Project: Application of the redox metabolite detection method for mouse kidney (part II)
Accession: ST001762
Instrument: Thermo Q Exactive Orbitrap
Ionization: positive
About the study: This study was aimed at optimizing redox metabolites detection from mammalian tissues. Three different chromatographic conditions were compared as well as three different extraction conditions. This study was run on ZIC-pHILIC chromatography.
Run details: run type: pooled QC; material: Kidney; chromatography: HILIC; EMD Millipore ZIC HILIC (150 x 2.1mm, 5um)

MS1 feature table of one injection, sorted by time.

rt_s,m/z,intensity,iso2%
167,268.191,5.2e4,-
169,876.802,2.3e5,-
169,572.489,2.0e5,-
169,905.836,1.5e5,-
169,127.050,1.3e5,-
169,208.191,1.1e5,-
169,211.169,6.7e4,-
169,820.738,6.1e4,-
169,185.154,6.0e4,-
169,759.222,4.7e4,-
170,482.406,5.4e4,-
172,256.073,2.1e5,-
172,545.461,2.0e5,-
172,110.024,1.0e5,-
172,72.081,8.4e4,-
172,258.070,8.3e4,-
172,198.113,7.6e4,-
172,476.395,6.5e4,-
173,196.154,1.6e5,-
173,89.060,1.5e5,-
173,250.111,9.2e4,-
173,164.038,7.8e4,-
173,74.099,5.6e4,-
175,431.130,1.9e5,-
175,327.078,5.8e4,-
176,223.092,1.2e5,-
176,158.081,7.7e4,-
178,228.048,1.5e5,-
178,204.069,7.9e4,-
178,185.092,7.6e4,-
179,432.123,2.8e5,-
179,366.212,2.0e5,-
179,298.097,1.5e5,-
179,850.785,1.3e5,-
179,412.321,9.7e4,-
179,437.346,8.9e4,-
179,248.186,8.4e4,-
179,159.029,8.3e4,-
179,402.113,8.1e4,-
179,192.069,6.5e4,-
